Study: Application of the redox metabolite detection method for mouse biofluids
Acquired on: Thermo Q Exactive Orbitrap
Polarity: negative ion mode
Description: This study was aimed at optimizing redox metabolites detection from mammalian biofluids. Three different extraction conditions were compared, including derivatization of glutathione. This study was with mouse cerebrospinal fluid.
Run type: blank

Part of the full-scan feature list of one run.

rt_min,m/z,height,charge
7.07,135.971,6.2e5,-
7.09,394.965,1.0e5,-
7.10,153.092,2.8e4,-
7.15,100.986,2.5e5,-
7.15,134.047,3.3e4,-
7.20,91.022,1.3e6,-
7.20,115.076,4.5e5,-
7.20,80.965,1.1e5,-
7.20,169.087,3.7e4,-
7.22,143.108,9.1e5,-
7.22,116.960,6.1e4,-
7.22,93.019,5.0e4,-
7.25,89.024,2.3e5,-
7.30,135.971,7.3e5,-
7.30,122.968,1.2e5,-
7.30,394.965,1.1e5,-
7.30,116.929,4.8e4,-
7.30,239.140,2.8e4,-
7.42,135.971,5.7e5,-
7.42,400.869,4.7e4,-
7.42,169.087,4.1e4,-
7.45,96.977,1.1e5,-
7.47,143.108,8.5e5,-
7.50,220.936,5.1e4,-
7.55,94.981,3.2e6,-
7.55,169.087,4.4e4,-
7.55,146.966,3.7e4,-
7.57,394.965,3.8e4,-
7.62,94.981,3.1e6,-
7.62,115.076,4.5e5,-
7.62,134.047,3.0e4,-
7.65,143.108,8.4e5,-
7.65,71.014,4.1e4,-
7.65,154.015,3.4e4,-
7.67,89.024,2.2e5,-
7.67,394.965,6.9e4,-
7.67,102.056,5.3e4,-
7.67,167.038,3.0e4,-
7.72,96.977,1.1e5,-
7.75,169.087,4.2e4,-
7.77,91.022,1.2e6,-
7.77,115.076,4.4e5,-
7.77,147.030,1.1e5,-
7.77,146.966,3.2e4,-
7.79,394.965,5.2e4,-
7.80,94.981,3.1e6,-
7.83,96.978,1.0e5,-
7.88,149.010,4.4e4,-
7.90,135.971,5.2e5,-
7.90,394.966,4.8e4,-
7.93,169.087,3.9e4,-
7.95,96.977,1.2e5,-
8.00,143.108,8.6e5,-
8.00,135.971,5.8e5,-
8.00,100.986,2.6e5,-
8.00,129.092,1.9e5,-
8.00,107.050,3.5e4,-
8.02,394.966,3.5e4,-
8.03,89.024,2.6e5,-
8.03,71.014,4.3e4,-
8.03,123.902,2.9e4,-
8.08,115.076,4.5e5,-
8.08,121.030,3.7e5,-
8.08,96.977,1.1e5,-
8.08,93.001,5.6e4,-
8.10,96.009,2.9e4,-
8.13,221.182,2.9e4,-
8.13,149.061,2.8e4,-
8.15,93.019,5.4e4,-
8.18,134.047,3.4e4,-
8.20,135.971,5.4e5,-
8.20,394.966,5.1e4,-
8.23,143.108,8.3e5,-
8.25,169.087,3.5e4,-
8.33,241.145,3.4e4,-
8.33,94.993,3.2e4,-
8.35,91.022,1.3e6,-
8.40,96.977,1.1e5,-
8.48,94.981,3.0e6,-
8.48,115.076,4.7e5,-
8.50,112.040,3.0e4,-
8.53,143.108,8.8e5,-
8.53,169.087,4.5e4,-
8.55,135.971,4.6e5,-
8.55,299.044,3.5e4,-
8.55,111.045,3.4e4,-
8.63,221.182,3.3e4,-
8.68,96.977,1.2e5,-
8.71,94.981,3.1e6,-
8.71,91.022,1.2e6,-
8.71,89.024,2.4e5,-
8.73,140.978,1.3e5,-
8.73,134.047,3.1e4,-
8.73,166.051,2.8e4,-
8.76,121.030,3.5e5,-
8.78,115.076,4.3e5,-
8.78,334.896,7.8e4,-
8.78,350.870,3.5e4,-
8.78,268.924,3.2e4,-
8.81,244.906,7.0e4,-
8.83,149.010,4.3e4,-
8.93,169.087,4.0e4,-
8.96,91.022,1.2e6,-
8.96,135.971,3.6e5,-
8.98,156.955,3.0e4,-
9.01,90.971,2.1e5,-
9.01,96.977,1.0e5,-
9.01,220.936,4.9e4,-
9.01,134.047,3.2e4,-
9.08,143.108,8.6e5,-
9.11,89.024,2.5e5,-
9.11,95.980,1.9e5,-
9.16,94.981,3.2e6,-
9.16,100.986,2.6e5,-
9.21,134.047,2.8e4,-
9.23,94.981,3.1e6,-
9.23,91.022,1.3e6,-
9.23,143.108,8.7e5,-
9.23,122.968,1.5e5,-
9.23,93.001,6.4e4,-
9.23,134.973,4.8e4,-
9.23,169.087,4.1e4,-
9.26,115.076,4.8e5,-
9.28,276.932,4.4e4,-
9.36,169.087,3.8e4,-
9.38,156.955,3.5e4,-
9.43,135.971,2.5e5,-
9.43,294.904,9.2e4,-
9.43,151.077,2.8e4,-
9.48,96.977,1.0e5,-
9.53,115.040,1.2e5,-
9.56,135.971,2.7e5,-
9.59,169.087,4.8e4,-
9.64,89.024,2.3e5,-
9.64,96.977,1.0e5,-
9.66,90.971,2.4e5,-
9.66,288.887,3.0e4,-
9.69,223.134,2.9e4,-
9.71,122.968,1.7e5,-
9.76,144.976,3.2e4,-
9.79,91.022,1.2e6,-
9.79,280.904,4.4e4,-
9.81,94.981,2.8e6,-
9.81,87.045,1.9e5,-
9.81,96.977,9.9e4,-
9.81,155.071,3.4e4,-
9.81,133.066,3.3e4,-
9.81,265.164,2.8e4,-
9.86,134.047,2.9e4,-
9.89,344.853,3.2e4,-
9.91,91.022,1.2e6,-
9.91,129.092,1.8e5,-
9.91,74.991,1.0e5,-
9.96,121.030,3.4e5,-
9.96,135.971,3.0e5,-
9.96,90.971,2.4e5,-
9.96,394.851,4.5e4,-
9.99,122.968,1.5e5,-
9.99,312.902,3.0e4,-
10.02,91.022,1.2e6,-
10.02,96.977,1.1e5,-
10.02,312.914,5.8e4,-
10.02,194.940,4.6e4,-
10.10,221.182,3.4e4,-
10.17,143.108,7.9e5,-
10.17,100.986,2.6e5,-
10.24,76.970,2.7e5,-
10.28,89.024,2.1e5,-
10.28,113.061,3.7e4,-
10.32,99.009,7.1e4,-
10.35,87.045,1.7e5,-
10.35,220.147,4.4e4,-
10.35,169.087,4.1e4,-
10.39,94.981,2.7e6,-
10.39,134.047,3.4e4,-
10.43,135.971,3.2e5,-
10.43,89.024,2.2e5,-
10.46,394.966,2.8e5,-
10.46,175.025,1.6e5,-
10.50,143.108,8.2e5,-
10.50,98.025,5.3e4,-
10.53,121.030,3.4e5,-
10.53,90.971,2.6e5,-
10.53,93.035,1.8e5,-
10.53,124.040,3.3e4,-
10.57,309.174,2.8e4,-
10.72,394.965,5.1e4,-
10.75,115.076,4.6e5,-
10.75,134.047,3.4e4,-
10.75,169.087,3.4e4,-
10.83,96.977,9.9e4,-
10.83,173.958,6.8e4,-
10.86,94.981,2.6e6,-
10.86,172.958,5.7e5,-
10.90,90.971,2.6e5,-
10.94,174.955,4.4e4,-
10.97,115.076,4.1e5,-
10.97,161.046,6.2e4,-
11.01,91.022,1.2e6,-
11.01,154.947,2.0e5,-
11.03,394.965,1.4e5,-
11.08,151.077,3.4e4,-
11.12,143.108,8.2e5,-
11.12,147.030,1.1e5,-
11.16,89.024,2.4e5,-
11.16,167.038,3.2e4,-
11.19,94.981,2.5e6,-
11.19,310.878,4.6e4,-
11.23,90.971,2.5e5,-
11.23,328.879,9.6e4,-
11.26,91.022,1.2e6,-
11.26,115.076,4.3e5,-
11.26,232.925,9.2e4,-
11.26,140.966,6.6e4,-
11.26,94.993,5.6e4,-
11.26,394.965,4.3e4,-
11.30,134.047,3.1e4,-
11.34,221.182,3.2e4,-
11.48,143.108,8.3e5,-
11.48,96.977,9.7e4,-
11.48,298.047,3.8e4,-
11.52,89.024,2.2e5,-
11.56,221.182,2.9e4,-
11.59,94.981,2.3e6,-
11.59,96.977,7.8e4,-
11.67,91.022,1.2e6,-
11.67,93.035,1.9e5,1
11.81,90.971,2.5e5,-
11.81,118.942,1.3e5,-
11.81,147.030,9.8e4,-
11.81,169.087,4.3e4,-
11.85,96.960,1.8e5,-
11.85,96.977,8.4e4,-
11.85,158.935,7.3e4,-
11.85,264.899,3.2e4,-
11.89,129.092,1.8e5,1
11.92,224.906,6.4e4,-
11.96,91.022,1.1e6,-
11.96,96.977,8.0e4,-
11.99,260.929,2.8e4,-
12.03,93.019,5.1e4,-
12.07,89.024,2.4e5,-
12.10,140.978,1.8e5,-
12.10,94.993,7.7e4,-
12.14,151.040,1.7e5,-
12.14,167.038,3.4e4,-
12.21,138.020,1.1e5,-
12.29,156.943,2.8e5,-
12.32,143.108,8.3e5,-
12.32,115.076,4.4e5,-
12.32,90.971,2.5e5,-
12.40,129.092,1.8e5,-
12.40,80.965,1.3e5,-
12.40,96.977,7.5e4,-
12.43,115.076,4.3e5,-
12.43,135.971,3.1e5,-
12.43,336.899,2.9e4,-
12.47,143.108,8.1e5,-
12.47,148.962,3.7e4,-
12.47,138.942,3.3e4,-
12.51,89.024,2.6e5,-
12.54,238.889,3.5e4,-
12.54,157.051,2.9e4,-
12.54,167.038,2.9e4,-
12.62,100.986,2.2e5,-
12.65,169.087,4.1e4,-
12.80,240.871,2.9e4,-
12.83,96.978,7.6e4,-
12.87,94.981,2.2e6,-
12.91,143.108,8.4e5,-
12.91,260.929,3.0e4,-
12.94,220.147,4.1e4,-
12.98,115.076,4.5e5,-
13.05,121.030,3.5e5,-
13.16,169.087,4.0e4,-
13.20,89.024,2.5e5,-
13.31,143.108,8.3e5,-
13.31,221.182,3.7e4,-
13.38,169.087,4.4e4,-
13.42,185.118,3.4e4,-
13.45,143.108,8.5e5,-
13.45,156.955,2.8e4,-
13.49,96.977,8.5e4,-
13.78,96.977,7.0e4,-
13.86,134.047,2.8e4,-
13.97,140.978,1.5e5,-
13.97,96.977,6.4e4,-
13.97,190.919,2.9e4,-
14.00,89.024,2.2e5,-
14.00,87.045,1.9e5,-
14.03,94.981,2.0e6,-
14.03,91.022,1.2e6,-
14.03,143.108,8.4e5,-
14.03,115.076,4.4e5,-
14.05,100.986,2.1e5,-
14.05,116.929,3.2e4,-
14.13,121.030,3.6e5,-
14.13,96.977,7.2e4,-
14.13,93.019,5.3e4,-
14.20,93.035,1.9e5,-
14.20,129.092,1.8e5,-
14.20,169.087,5.0e4,-
14.20,167.038,2.9e4,-
14.20,134.047,2.8e4,-
14.25,90.971,2.6e5,-
14.30,115.076,4.3e5,-
14.30,138.020,1.2e5,-
14.30,220.936,4.3e4,-
14.33,256.891,4.3e4,-
14.38,94.981,2.0e6,-
14.38,140.978,1.7e5,-
14.40,306.897,3.6e4,-
14.40,221.182,3.4e4,-
14.40,134.047,3.3e4,-
14.43,117.056,3.0e4,-
14.45,143.108,7.9e5,-
14.45,96.977,6.7e4,-
14.45,163.113,2.9e4,-
14.48,89.024,2.5e5,-
14.53,100.986,2.3e5,-
14.56,89.024,2.4e5,-
14.58,145.087,3.0e4,-
14.61,94.981,2.0e6,-
14.61,90.971,2.4e5,-
14.63,96.978,6.3e4,-
14.68,169.087,5.0e4,-
14.68,93.019,4.4e4,-
14.71,120.972,4.1e4,-
14.71,288.887,2.9e4,-
14.76,121.030,3.6e5,-
14.76,129.092,1.9e5,1
14.78,149.010,3.9e4,-
14.83,91.022,1.2e6,-
14.83,89.024,2.4e5,-
14.86,115.040,1.2e5,-
14.88,96.977,7.1e4,-
14.96,94.993,1.7e5,-
14.98,169.087,4.0e4,-
15.03,222.915,2.4e5,-
15.03,94.993,1.7e5,-
15.03,93.019,5.3e4,-
15.03,185.118,3.2e4,-
15.08,96.977,6.2e4,-
15.11,94.981,1.8e6,-
15.11,90.971,2.5e5,-
15.11,98.025,5.4e4,-
15.13,87.045,1.6e5,-
15.16,122.968,1.8e5,-
15.18,94.981,1.9e6,-
15.18,241.145,3.6e4,-
15.18,149.061,3.1e4,-
15.21,96.977,7.2e4,-
15.28,169.087,4.0e4,-
15.31,89.024,2.4e5,-
15.41,306.897,3.4e4,-
15.41,144.976,2.8e4,-
15.44,121.030,3.3e5,-
15.44,94.993,2.1e5,-
15.54,96.977,7.4e4,-
15.56,122.968,1.6e5,-
15.59,94.993,2.0e5,-
15.61,94.981,1.8e6,-
15.61,134.047,3.0e4,-
15.64,152.035,6.2e4,-
15.66,101.061,2.1e5,-
15.71,87.045,1.9e5,-
15.74,89.024,2.7e5,-
15.79,96.977,5.7e4,-
15.81,115.076,4.5e5,-
15.84,143.108,8.4e5,-
15.84,88.004,8.0e4,-
15.84,135.045,6.3e4,-
15.86,90.971,2.3e5,-
15.89,94.993,2.7e5,-
15.91,96.977,6.4e4,-
15.99,169.087,3.6e4,-
15.99,194.940,2.9e4,-
16.04,143.108,8.3e5,-
16.04,115.076,4.4e5,-
16.04,121.030,3.7e5,-
16.04,89.024,2.5e5,-
16.04,93.019,4.6e4,-
16.06,91.022,1.2e6,-
16.06,87.009,6.4e4,-
16.06,221.182,3.0e4,-
16.11,80.965,1.2e5,-
16.11,196.936,2.8e4,-
16.14,93.035,1.9e5,1
16.21,94.993,2.6e5,-
16.21,251.947,3.3e4,-
16.24,134.973,3.6e4,-
16.24,228.205,3.2e4,-
16.27,143.108,8.3e5,-
16.27,89.024,2.5e5,-
16.27,101.061,2.1e5,-
16.27,135.030,1.8e5,-
16.29,91.022,1.2e6,-
16.29,115.076,4.4e5,-
16.29,169.087,4.5e4,-
16.32,147.030,9.9e4,-
